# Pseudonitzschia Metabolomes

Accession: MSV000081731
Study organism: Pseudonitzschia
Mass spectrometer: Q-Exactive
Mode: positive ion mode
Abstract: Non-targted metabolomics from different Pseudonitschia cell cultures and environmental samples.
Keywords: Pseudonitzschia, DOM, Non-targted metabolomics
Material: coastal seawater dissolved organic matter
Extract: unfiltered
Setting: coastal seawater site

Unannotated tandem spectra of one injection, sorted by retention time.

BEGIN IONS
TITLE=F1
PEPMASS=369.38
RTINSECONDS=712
324.326 100
369.384 62
86.097 2
95.086 1
90.977 1
85.102 1
END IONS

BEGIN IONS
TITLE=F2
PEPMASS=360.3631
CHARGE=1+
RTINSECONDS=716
360.363 100
91.054 38
268.300 24
119.086 2
END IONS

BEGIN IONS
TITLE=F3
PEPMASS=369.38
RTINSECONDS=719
324.326 100
369.384 58
95.086 1
86.097 1
END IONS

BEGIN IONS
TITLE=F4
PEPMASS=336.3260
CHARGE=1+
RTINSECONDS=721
95.086 100
81.070 83
319.300 67
109.101 61
83.086 59
97.101 46
301.289 43
90.977 36
336.326 35
123.117 34
121.101 33
158.964 27
135.117 26
133.101 26
93.070 23
107.086 20
111.117 19
161.133 18
147.117 17
79.054 15
137.133 14
226.952 14
119.086 14
149.132 14
100.076 13
114.091 12
105.070 12
175.148 11
END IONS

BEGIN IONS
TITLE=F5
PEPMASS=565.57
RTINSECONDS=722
310.310 100
282.279 93
281.295 30
309.326 29
299.306 22
327.338 19
565.568 12
429.297 3
END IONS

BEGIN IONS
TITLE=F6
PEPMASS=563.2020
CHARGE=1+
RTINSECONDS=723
365.212 100
259.169 81
563.203 75
380.235 60
507.140 33
451.113 19
203.107 15
436.300 9
404.271 9
421.275 6
437.098 5
405.283 5
435.289 3
219.175 3
531.180 2
158.964 2
291.138 2
426.188 1
316.663 1
175.112 1
334.183 1
END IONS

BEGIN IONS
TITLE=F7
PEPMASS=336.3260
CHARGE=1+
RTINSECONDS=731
95.086 100
81.070 90
319.300 79
109.101 66
83.086 56
97.101 48
301.289 47
123.117 34
121.101 34
135.117 31
336.326 29
133.101 27
107.086 23
93.070 22
147.117 22
111.117 21
161.133 21
119.086 18
105.070 17
149.133 16
137.133 16
100.076 15
114.091 15
175.148 14
97.065 14
111.081 13
79.054 12
91.054 11
END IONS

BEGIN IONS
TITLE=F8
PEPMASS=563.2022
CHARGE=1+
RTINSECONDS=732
365.212 100
380.236 62
563.201 48
259.170 35
507.142 27
436.295 24
421.273 15
451.116 15
209.118 7
237.113 6
365.254 4
470.893 4
216.031 4
414.379 4
305.824 3
272.006 3
END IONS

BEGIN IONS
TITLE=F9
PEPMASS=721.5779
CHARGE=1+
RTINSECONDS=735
397.276 100
721.582 85
347.292 4
444.379 3
451.937 3
END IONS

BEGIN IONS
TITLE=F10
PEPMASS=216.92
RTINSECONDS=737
80.948 100
90.977 28
107.967 2
END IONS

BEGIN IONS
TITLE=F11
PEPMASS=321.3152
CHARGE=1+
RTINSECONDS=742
321.315 100
81.070 33
95.086 27
97.101 26
83.086 24
303.304 21
109.101 18
121.101 16
135.117 16
111.117 14
123.117 14
184.889 12
149.133 6
107.086 4
93.070 3
111.081 3
85.101 3
235.241 3
119.995 2
75.098 2
END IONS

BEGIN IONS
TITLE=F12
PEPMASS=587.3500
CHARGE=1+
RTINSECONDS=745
551.375 100
311.165 68
313.181 51
261.184 5
553.380 3
262.220 3
END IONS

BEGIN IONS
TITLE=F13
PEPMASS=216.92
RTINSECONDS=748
80.948 100
90.977 26
107.967 2
87.977 1
END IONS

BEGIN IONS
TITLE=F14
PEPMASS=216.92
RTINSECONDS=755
80.948 100
90.977 28
107.967 2
END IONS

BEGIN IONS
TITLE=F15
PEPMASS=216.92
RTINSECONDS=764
80.948 100
90.977 27
87.977 1
107.967 1
END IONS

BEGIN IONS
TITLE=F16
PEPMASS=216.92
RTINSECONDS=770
80.948 100
90.977 28
107.967 1
148.935 1
END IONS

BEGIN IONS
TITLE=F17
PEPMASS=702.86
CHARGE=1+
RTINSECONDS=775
226.952 100
158.964 51
90.977 35
362.927 19
294.939 5
430.915 4
634.405 1
END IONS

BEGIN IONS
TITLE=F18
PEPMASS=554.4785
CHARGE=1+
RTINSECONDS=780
90.055 100
312.253 43
330.264 16
109.101 8
149.133 6
83.086 6
135.117 6
252.233 5
97.101 5
81.070 5
205.195 5
95.086 5
121.102 5
280.228 4
123.117 2
107.086 2
223.206 2
536.390 2
447.352 2
205.836 1
END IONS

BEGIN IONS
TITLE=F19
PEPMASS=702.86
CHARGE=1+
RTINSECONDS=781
226.952 100
158.964 51
90.977 40
362.926 17
430.912 5
294.940 4
673.291 1
END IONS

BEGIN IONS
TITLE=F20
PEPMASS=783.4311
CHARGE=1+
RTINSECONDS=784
783.433 100
555.222 36
90.977 11
226.952 9
329.027 8
158.965 7
270.987 7
198.974 5
273.181 5
749.922 2
719.102 2
749.722 2
772.290 2
715.410 2
579.609 2
773.705 1
773.106 1
654.397 1
94.019 1
87.022 1
END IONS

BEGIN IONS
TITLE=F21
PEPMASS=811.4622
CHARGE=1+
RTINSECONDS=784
811.458 100
198.975 22
555.221 17
583.250 16
329.027 14
90.977 12
226.952 11
794.437 10
270.986 10
158.964 9
585.450 5
794.188 4
794.935 4
497.896 4
785.819 3
731.167 3
686.857 3
472.499 3
490.038 3
END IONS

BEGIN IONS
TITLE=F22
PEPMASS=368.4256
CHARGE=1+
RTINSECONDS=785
368.426 100
304.942 34
344.893 24
306.911 17
322.954 17
276.947 13
214.973 10
196.962 9
294.958 8
334.907 8
248.952 6
339.925 5
216.968 5
327.904 4
288.902 4
324.948 4
321.914 4
316.898 3
266.963 3
84.960 3
326.919 3
322.923 2
250.949 2
296.955 2
238.969 2
304.916 2
302.949 1
298.949 1
END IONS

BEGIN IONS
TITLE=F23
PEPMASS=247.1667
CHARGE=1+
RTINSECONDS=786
124.087 100
223.931 23
223.920 16
183.925 13
182.956 8
200.966 7
211.920 4
185.940 4
169.946 4
148.087 3
223.963 3
165.114 3
247.166 2
207.970 2
197.941 2
179.930 2
84.960 2
189.114 2
206.140 2
241.931 2
229.930 1
195.936 1
END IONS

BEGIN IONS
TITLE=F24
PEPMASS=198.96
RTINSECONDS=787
125.002 100
106.992 59
158.003 47
97.008 22
176.013 18
78.997 7
148.018 3
130.008 3
188.973 3
END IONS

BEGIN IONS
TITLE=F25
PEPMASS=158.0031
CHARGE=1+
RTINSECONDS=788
125.002 100
106.992 63
97.008 44
78.997 17
158.003 2
148.018 2
130.008 2
120.024 1
END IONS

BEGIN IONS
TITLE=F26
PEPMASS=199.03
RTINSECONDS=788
125.002 100
106.992 59
158.003 50
176.013 21
97.008 20
78.997 7
188.973 3
148.018 3
130.008 3
END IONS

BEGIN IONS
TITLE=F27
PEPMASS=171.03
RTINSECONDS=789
148.018 100
97.008 83
130.008 61
120.024 51
78.997 13
102.013 4
143.040 2
147.945 1
88.953 1
END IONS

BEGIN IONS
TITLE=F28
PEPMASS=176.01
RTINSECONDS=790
125.003 100
106.992 39
97.008 26
158.003 22
176.014 15
166.029 13
148.019 12
78.997 5
130.008 4
138.034 3
120.024 2
END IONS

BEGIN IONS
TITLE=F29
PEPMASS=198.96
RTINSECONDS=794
125.002 100
106.992 50
158.003 45
97.008 21
176.013 20
78.997 5
188.973 4
148.018 3
130.008 3
196.962 1
END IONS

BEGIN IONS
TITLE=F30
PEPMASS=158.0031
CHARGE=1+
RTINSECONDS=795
125.002 100
106.992 63
97.008 45
78.997 17
158.003 2
148.019 2
130.008 2
END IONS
